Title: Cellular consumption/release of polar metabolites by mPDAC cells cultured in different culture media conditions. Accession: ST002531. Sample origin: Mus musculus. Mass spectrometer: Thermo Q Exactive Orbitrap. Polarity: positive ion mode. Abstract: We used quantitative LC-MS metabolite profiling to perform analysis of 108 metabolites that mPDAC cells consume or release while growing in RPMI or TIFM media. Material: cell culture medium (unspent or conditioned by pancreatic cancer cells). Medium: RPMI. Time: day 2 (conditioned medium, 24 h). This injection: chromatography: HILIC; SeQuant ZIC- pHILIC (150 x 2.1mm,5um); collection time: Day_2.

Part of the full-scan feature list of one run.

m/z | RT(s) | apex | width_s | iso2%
312.402 | 396 | 1.1e5 | 11 | -
96.145 | 396 | 1.0e5 | 18 | -
264.160 | 396 | 9.0e4 | 12 | -
74.225 | 396 | 8.8e4 | 12 | -
74.852 | 396 | 8.7e4 | 33 | -
72.699 | 396 | 8.5e4 | 17 | -
88.810 | 396 | 8.3e4 | 21 | -
99.431 | 396 | 8.2e4 | 17 | -
120.102 | 397 | 5.8e5 | 84 | -
159.525 | 397 | 4.1e5 | 18 | -
143.082 | 397 | 2.5e5 | 18 | -
315.159 | 397 | 2.4e5 | 17 | -
159.584 | 397 | 2.2e5 | 17 | -
276.091 | 397 | 2.1e5 | 26 | -
213.094 | 397 | 2.1e5 | 18 | -
335.034 | 397 | 2.1e5 | 8 | -
384.323 | 397 | 2.0e5 | 45 | -
424.005 | 397 | 1.9e5 | 14 | -
94.785 | 397 | 1.6e5 | 13 | -
271.361 | 397 | 1.6e5 | 15 | -
325.180 | 397 | 1.6e5 | 11 | -
146.713 | 397 | 1.3e5 | 15 | -
92.482 | 397 | 1.3e5 | 29 | -
111.505 | 397 | 1.3e5 | 5 | -
162.562 | 397 | 1.3e5 | 20 | -
287.221 | 397 | 1.2e5 | 26 | -
80.050 | 397 | 1.2e5 | 12 | -
89.217 | 397 | 1.2e5 | 20 | -
137.119 | 397 | 1.2e5 | 12 | -
71.804 | 397 | 1.1e5 | 13 | -
301.950 | 397 | 1.1e5 | 30 | -
102.889 | 397 | 1.1e5 | 8 | -
113.241 | 397 | 1.0e5 | 33 | -
176.483 | 397 | 1.0e5 | 10 | -
81.562 | 397 | 1.0e5 | 30 | -
86.420 | 397 | 9.3e4 | 27 | -
82.284 | 397 | 7.7e4 | 10 | -
425.302 | 398 | 2.6e5 | 14 | -
182.061 | 398 | 2.5e5 | 14 | -
263.197 | 398 | 2.1e5 | 8 | -
294.062 | 398 | 2.0e5 | 12 | -
514.314 | 398 | 1.8e5 | 17 | -
350.414 | 398 | 1.7e5 | 15 | -
541.367 | 398 | 1.6e5 | 12 | -
149.337 | 398 | 1.5e5 | 12 | -
94.053 | 398 | 1.3e5 | 12 | -
82.647 | 398 | 1.3e5 | 7 | -
74.256 | 398 | 1.2e5 | 14 | -
320.608 | 398 | 1.2e5 | 14 | -
93.018 | 398 | 1.1e5 | 21 | -
360.172 | 398 | 9.4e4 | 17 | -
103.912 | 398 | 9.1e4 | 14 | -
469.437 | 399 | 5.1e5 | 18 | -
123.103 | 399 | 2.8e5 | 11 | -
331.224 | 399 | 2.5e5 | 21 | -
75.032 | 399 | 2.3e5 | 11 | -
129.066 | 399 | 2.2e5 | 18 | -
662.509 | 399 | 2.2e5 | 14 | -
256.782 | 399 | 1.5e5 | 20 | -
211.764 | 399 | 1.3e5 | 18 | -
165.625 | 399 | 1.2e5 | 10 | -
104.427 | 399 | 1.2e5 | 24 | -
341.046 | 399 | 1.1e5 | 11 | -
115.618 | 399 | 9.4e4 | 18 | -
74.540 | 399 | 9.1e4 | 13 | -
132.113 | 401 | 4.3e5 | 15 | -
132.135 | 401 | 2.8e5 | 14 | -
337.089 | 401 | 1.7e5 | 17 | -
192.272 | 401 | 1.5e5 | 18 | -
224.295 | 401 | 1.4e5 | 8 | -
128.709 | 401 | 1.4e5 | 20 | -
469.806 | 401 | 9.9e4 | 35 | -
411.561 | 401 | 9.6e4 | 26 | -
85.200 | 401 | 9.4e4 | 18 | -
132.121 | 402 | 6.0e5 | 18 | -
311.033 | 402 | 5.7e5 | 14 | -
272.080 | 402 | 5.3e5 | 12 | -
159.090 | 402 | 3.1e5 | 25 | -
313.177 | 402 | 2.6e5 | 134 | -
341.089 | 402 | 1.6e5 | 14 | -
152.074 | 402 | 1.5e5 | 20 | -
294.444 | 402 | 1.4e5 | 20 | -
668.299 | 402 | 1.4e5 | 14 | -
340.901 | 402 | 1.4e5 | 11 | -
340.721 | 402 | 1.3e5 | 10 | -
136.105 | 402 | 1.1e5 | 19 | -
245.186 | 402 | 1.1e5 | 7 | -
384.580 | 402 | 1.0e5 | 12 | -
109.124 | 402 | 1.0e5 | 8 | -
340.349 | 402 | 9.9e4 | 11 | -
376.140 | 403 | 4.1e5 | 17 | -
99.056 | 403 | 3.7e5 | 142 | -
132.081 | 403 | 2.6e5 | 6 | -
668.813 | 403 | 1.9e5 | 8 | -
523.469 | 403 | 1.6e5 | 11 | -
222.113 | 403 | 1.5e5 | 12 | -
464.044 | 403 | 1.5e5 | 7 | -
206.284 | 403 | 1.3e5 | 7 | -
167.075 | 403 | 1.2e5 | 7 | -
85.225 | 403 | 1.2e5 | 18 | -
151.097 | 403 | 1.0e5 | 12 | -
85.229 | 403 | 8.0e4 | 11 | -
80.151 | 403 | 6.4e4 | 24 | -
72.399 | 403 | 6.4e4 | 7 | -
260.163 | 404 | 3.4e5 | 26 | -
377.051 | 404 | 2.0e5 | 11 | -
173.137 | 404 | 1.5e5 | 14 | -
283.123 | 404 | 1.4e5 | 12 | -
261.145 | 404 | 1.2e5 | 20 | -
200.184 | 404 | 1.2e5 | 10 | -
469.816 | 404 | 1.0e5 | 25 | -
279.160 | 404 | 1.0e5 | 12 | -
350.419 | 404 | 9.7e4 | 29 | -
85.261 | 404 | 9.4e4 | 24 | -
395.814 | 404 | 8.2e4 | 17 | -
79.115 | 404 | 7.8e4 | 11 | -
116.013 | 404 | 6.9e4 | 7 | -
163.016 | 405 | 1.5e5 | 12 | -
229.200 | 405 | 1.4e5 | 18 | -
269.089 | 405 | 1.3e5 | 11 | -
150.084 | 405 | 1.3e5 | 19 | -
116.008 | 405 | 1.0e5 | 14 | -
205.904 | 405 | 7.0e4 | 8 | -
150.045 | 407 | 1.8e5 | 7 | -
200.165 | 407 | 1.5e5 | 11 | -
662.498 | 407 | 1.1e5 | 14 | -
116.071 | 407 | 8.1e4 | 13 | -
85.220 | 407 | 7.4e4 | 6 | -
85.217 | 407 | 7.4e4 | 14 | -
422.128 | 408 | 3.9e5 | 12 | -
168.069 | 408 | 1.5e5 | 32 | -
117.187 | 408 | 1.5e5 | 5 | -
477.167 | 409 | 2.5e5 | 12 | -
199.145 | 409 | 9.4e4 | 45 | -
150.051 | 410 | 5.1e5 | 15 | -
150.069 | 410 | 2.8e5 | 13 | -
171.942 | 410 | 1.4e5 | 7 | -
183.161 | 410 | 1.1e5 | 18 | -
316.191 | 410 | 1.0e5 | 15 | -
158.082 | 410 | 1.0e5 | 44 | -
150.080 | 410 | 1.0e5 | 6 | -
100.076 | 410 | 8.6e4 | 8 | -
260.845 | 410 | 6.8e4 | 8 | -
361.147 | 411 | 2.0e5 | 17 | -
170.061 | 411 | 1.9e5 | 25 | -
487.394 | 411 | 1.4e5 | 20 | -
227.080 | 411 | 1.1e5 | 18 | -
87.027 | 411 | 8.6e4 | 17 | -
464.016 | 411 | 8.1e4 | 17 | -
160.076 | 411 | 7.5e4 | 21 | -
99.431 | 411 | 7.2e4 | 13 | -
166.999 | 411 | 7.1e4 | 12 | -
190.051 | 411 | 7.0e4 | 6 | -
117.085 | 411 | 7.0e4 | 6 | -
74.246 | 411 | 6.4e4 | 12 | -
123.886 | 411 | 6.3e4 | 11 | -
85.194 | 411 | 6.2e4 | 5 | -
264.160 | 411 | 6.0e4 | 30 | -
193.095 | 411 | 5.9e4 | 18 | -
151.056 | 413 | 4.1e5 | 17 | -
388.191 | 413 | 3.5e5 | 15 | -
159.525 | 413 | 2.5e5 | 20 | -
194.023 | 413 | 2.4e5 | 13 | -
102.055 | 413 | 1.8e5 | 14 | -
157.071 | 413 | 1.6e5 | 14 | -
246.124 | 413 | 1.4e5 | 15 | -
134.032 | 413 | 1.2e5 | 17 | -
240.171 | 413 | 1.1e5 | 24 | -
322.911 | 413 | 1.1e5 | 10 | -
234.015 | 413 | 8.7e4 | 8 | -
89.071 | 413 | 8.6e4 | 36 | -
115.998 | 413 | 8.5e4 | 14 | -
199.170 | 413 | 8.4e4 | 31 | -
464.301 | 413 | 8.2e4 | 14 | -
106.048 | 413 | 8.1e4 | 13 | -
144.157 | 413 | 7.2e4 | 14 | -
125.920 | 413 | 7.1e4 | 21 | -
74.540 | 413 | 5.4e4 | 13 | -
191.085 | 414 | 4.5e5 | 17 | -
282.121 | 414 | 3.9e5 | 17 | -
138.049 | 414 | 3.2e5 | 15 | -
90.092 | 414 | 1.5e5 | 94 | -
249.062 | 414 | 1.5e5 | 18 | -
228.036 | 414 | 1.3e5 | 13 | -
526.432 | 414 | 1.1e5 | 12 | -
170.118 | 414 | 1.1e5 | 26 | -
84.064 | 414 | 1.1e5 | 19 | -
206.266 | 414 | 9.3e4 | 7 | -
667.229 | 414 | 8.6e4 | 8 | -
200.129 | 414 | 8.0e4 | 20 | -
98.830 | 414 | 7.4e4 | 7 | -
136.062 | 414 | 7.0e4 | 12 | -
227.140 | 414 | 6.2e4 | 17 | -
312.404 | 414 | 6.1e4 | 12 | -
98.836 | 414 | 5.9e4 | 10 | -
115.964 | 414 | 5.7e4 | 8 | -
216.135 | 415 | 3.1e5 | 19 | -
159.522 | 415 | 1.8e5 | 10 | -
155.107 | 415 | 1.6e5 | 13 | -
335.027 | 415 | 1.5e5 | 10 | -
170.129 | 415 | 1.2e5 | 6 | -
184.109 | 415 | 9.8e4 | 26 | -
294.448 | 415 | 8.9e4 | 29 | -
158.097 | 415 | 8.7e4 | 29 | -
144.066 | 415 | 7.2e4 | 13 | -
224.274 | 415 | 7.0e4 | 5 | -
119.963 | 415 | 6.4e4 | 12 | -
117.058 | 415 | 6.3e4 | 13 | -
211.170 | 415 | 4.9e4 | 19 | -
206.115 | 416 | 2.2e5 | 14 | -
74.024 | 416 | 2.0e5 | 20 | -
647.459 | 416 | 1.4e5 | 31 | -
279.102 | 416 | 1.2e5 | 14 | -
100.112 | 416 | 1.2e5 | 40 | -
680.480 | 416 | 1.2e5 | 19 | -
161.097 | 416 | 1.1e5 | 31 | -
188.454 | 416 | 8.4e4 | 6 | -
231.124 | 416 | 6.6e4 | 35 | -
408.369 | 416 | 5.6e4 | 19 | -
146.060 | 417 | 5.8e5 | 17 | -
150.040 | 417 | 4.6e5 | 8 | -
159.092 | 417 | 4.2e5 | 19 | -
150.075 | 417 | 2.0e5 | 21 | -
162.113 | 417 | 1.4e5 | 20 | -
206.095 | 417 | 1.2e5 | 23 | -
118.065 | 417 | 1.2e5 | 14 | -
394.354 | 417 | 1.1e5 | 19 | -
212.128 | 417 | 1.1e5 | 25 | -
168.124 | 417 | 8.5e4 | 19 | -
416.186 | 417 | 7.6e4 | 13 | -
167.061 | 417 | 7.6e4 | 13 | -
196.081 | 417 | 7.4e4 | 10 | -
149.337 | 417 | 6.4e4 | 18 | -
198.124 | 417 | 6.2e4 | 15 | -
74.227 | 417 | 4.9e4 | 13 | -
88.810 | 417 | 4.7e4 | 10 | -
150.049 | 419 | 2.5e5 | 5 | -
132.081 | 419 | 2.4e5 | 15 | -
199.108 | 419 | 2.1e5 | 26 | -
150.071 | 419 | 1.7e5 | 13 | -
150.037 | 419 | 1.4e5 | 12 | -
138.056 | 419 | 1.4e5 | 24 | -
262.144 | 419 | 1.0e5 | 24 | -
146.082 | 419 | 1.0e5 | 14 | -
409.188 | 419 | 7.8e4 | 11 | -
171.138 | 419 | 7.3e4 | 31 | -
388.343 | 419 | 6.6e4 | 26 | -
201.113 | 419 | 5.7e4 | 6 | -
164.092 | 420 | 2.3e5 | 21 | -
198.088 | 420 | 1.5e5 | 20 | -
130.066 | 420 | 1.3e5 | 19 | -
150.086 | 420 | 1.1e5 | 10 | -
174.149 | 420 | 9.8e4 | 26 | -
169.098 | 420 | 8.8e4 | 24 | -
392.289 | 420 | 8.7e4 | 20 | -
210.113 | 420 | 8.3e4 | 42 | -
452.395 | 420 | 7.3e4 | 20 | -
468.390 | 420 | 6.6e4 | 27 | -
256.782 | 420 | 6.1e4 | 14 | -
186.113 | 420 | 5.6e4 | 35 | -
192.139 | 420 | 5.6e4 | 11 | -
144.081 | 421 | 3.5e5 | 19 | -
239.107 | 421 | 2.1e5 | 27 | -
202.108 | 421 | 9.8e4 | 7 | -
150.034 | 421 | 9.7e4 | 17 | -
114.055 | 421 | 5.0e4 | 6 | -
143.074 | 422 | 1.1e5 | 17 | -
195.996 | 422 | 9.9e4 | 30 | -
220.134 | 422 | 9.3e4 | 33 | -
225.124 | 422 | 8.1e4 | 51 | -
190.051 | 422 | 6.3e4 | 27 | -
137.108 | 422 | 5.3e4 | 12 | -
170.082 | 422 | 5.2e4 | 15 | -
118.123 | 423 | 2.5e5 | 17 | -
219.098 | 423 | 6.8e4 | 20 | -
203.103 | 423 | 6.2e4 | 6 | -
212.165 | 423 | 5.4e4 | 8 | -
111.737 | 423 | 5.1e4 | 7 | -
105.068 | 423 | 5.0e4 | 11 | -
167.082 | 423 | 4.8e4 | 17 | -
113.108 | 424 | 8.9e4 | 21 | -
214.181 | 424 | 6.6e4 | 26 | -
668.219 | 424 | 5.3e4 | 10 | -
205.903 | 424 | 4.5e4 | 11 | -
424.050 | 426 | 9.5e4 | 8 | -
104.067 | 426 | 8.4e4 | 15 | -
100.076 | 426 | 6.7e4 | 21 | -
352.322 | 426 | 6.1e4 | 17 | -
275.105 | 426 | 6.0e4 | 21 | -
76.076 | 426 | 4.9e4 | 5 | -
155.155 | 427 | 1.8e5 | 18 | -
283.166 | 427 | 6.4e4 | 8 | -
132.098 | 428 | 1.3e5 | 7 | -
130.045 | 428 | 9.1e4 | 14 | -
151.097 | 428 | 8.4e4 | 51 | -
140.119 | 428 | 6.0e4 | 31 | -
205.085 | 429 | 4.6e5 | 14 | -
132.098 | 429 | 1.4e5 | 6 | -
215.041 | 429 | 1.0e5 | 21 | -
281.169 | 429 | 5.6e4 | 11 | -
98.072 | 429 | 5.4e4 | 11 | -
261.122 | 430 | 4.4e5 | 37 | -
216.124 | 430 | 3.9e5 | 15 | -
303.057 | 430 | 1.5e5 | 15 | -
302.148 | 430 | 1.4e5 | 51 | -
190.083 | 430 | 9.3e4 | 32 | -
187.108 | 430 | 8.6e4 | 29 | -
236.074 | 430 | 8.2e4 | 26 | -
244.093 | 432 | 4.9e5 | 13 | -
176.094 | 432 | 4.5e5 | 23 | -
168.077 | 432 | 2.9e5 | 50 | -
302.122 | 432 | 2.2e5 | 13 | -
166.054 | 432 | 2.0e5 | 25 | -
136.043 | 432 | 1.9e5 | 53 | -
84.045 | 432 | 1.3e5 | 15 | -
216.067 | 432 | 1.1e5 | 20 | -
213.094 | 432 | 1.1e5 | 18 | -
451.954 | 432 | 1.1e5 | 24 | -
189.124 | 432 | 1.0e5 | 71 | -
638.102 | 432 | 8.9e4 | 18 | -
70.034 | 432 | 8.8e4 | 13 | -
134.064 | 432 | 8.0e4 | 15 | -
125.091 | 432 | 7.1e4 | 27 | -
323.161 | 432 | 5.8e4 | 23 | -
281.075 | 432 | 4.4e4 | 7 | -
259.093 | 433 | 6.2e5 | 13 | -
244.119 | 433 | 4.4e5 | 15 | -
147.077 | 433 | 2.8e5 | 24 | -
264.110 | 433 | 2.3e5 | 12 | -
152.032 | 433 | 2.1e5 | 15 | -
174.014 | 433 | 2.1e5 | 24 | -
193.059 | 433 | 1.9e5 | 19 | -
325.039 | 433 | 1.5e5 | 14 | -
212.106 | 433 | 1.5e5 | 23 | -
102.128 | 433 | 1.3e5 | 20 | -
152.094 | 433 | 8.3e4 | 21 | -
112.051 | 433 | 7.5e4 | 18 | -
142.087 | 433 | 7.2e4 | 45 | -
553.837 | 433 | 6.9e4 | 10 | -
212.067 | 433 | 6.7e4 | 7 | -
198.076 | 433 | 6.0e4 | 12 | -
230.125 | 433 | 5.8e4 | 11 | -
179.031 | 433 | 5.7e4 | 11 | -
467.385 | 433 | 5.6e4 | 9 | -
253.124 | 433 | 5.4e4 | 8 | -
227.066 | 433 | 5.3e4 | 13 | -
384.114 | 433 | 5.0e4 | 8 | -
132.089 | 433 | 4.8e4 | 12 | -
234.134 | 434 | 1.9e5 | 14 | -
745.220 | 434 | 1.0e5 | 8 | -
424.029 | 434 | 9.6e4 | 10 | -
373.976 | 434 | 8.1e4 | 23 | -
261.156 | 434 | 5.4e4 | 11 | -
233.114 | 434 | 5.2e4 | 5 | -
753.778 | 434 | 4.8e4 | 10 | -
191.165 | 434 | 4.7e4 | 23 | -
134.118 | 434 | 4.6e4 | 11 | -
145.098 | 435 | 1.8e5 | 62 | -
262.144 | 435 | 1.0e5 | 18 | -
235.081 | 435 | 9.4e4 | 32 | -
194.103 | 435 | 7.7e4 | 15 | -
120.066 | 435 | 7.2e4 | 35 | -
405.200 | 435 | 6.6e4 | 42 | -
250.052 | 435 | 5.5e4 | 25 | -
208.064 | 435 | 5.3e4 | 13 | -
212.113 | 435 | 4.7e4 | 9 | -
272.151 | 435 | 4.6e4 | 35 | -
161.066 | 436 | 1.2e5 | 42 | -
104.067 | 436 | 9.5e4 | 12 | -
334.191 | 436 | 6.5e4 | 21 | -
105.068 | 436 | 4.6e4 | 13 | -
138.092 | 436 | 4.6e4 | 30 | -
264.167 | 438 | 1.7e5 | 13 | -
183.161 | 438 | 1.1e5 | 26 | -
167.101 | 438 | 9.6e4 | 14 | -
174.097 | 438 | 8.4e4 | 41 | -
214.007 | 438 | 7.6e4 | 19 | -
188.092 | 438 | 6.4e4 | 23 | -
245.097 | 438 | 6.1e4 | 14 | -
186.149 | 438 | 5.8e4 | 18 | -
115.123 | 438 | 5.4e4 | 35 | -
164.094 | 439 | 3.8e5 | 13 | -
86.060 | 439 | 2.8e5 | 65 | -
229.123 | 439 | 2.2e5 | 13 | -
349.140 | 439 | 1.4e5 | 17 | -
146.083 | 439 | 1.2e5 | 11 | -
267.167 | 439 | 9.1e4 | 8 | -
200.104 | 439 | 6.7e4 | 28 | -
289.161 | 439 | 5.9e4 | 8 | -
500.891 | 439 | 5.6e4 | 29 | -
74.060 | 439 | 5.0e4 | 23 | -
256.782 | 439 | 4.4e4 | 12 | -
296.157 | 440 | 4.6e5 | 11 | -
129.076 | 440 | 3.8e5 | 14 | -
218.093 | 440 | 2.9e5 | 10 | -
191.093 | 440 | 9.4e4 | 14 | -
317.208 | 440 | 7.1e4 | 8 | -
103.956 | 440 | 5.3e4 | 34 | -
204.135 | 440 | 5.1e4 | 13 | -
250.178 | 440 | 4.9e4 | 11 | -
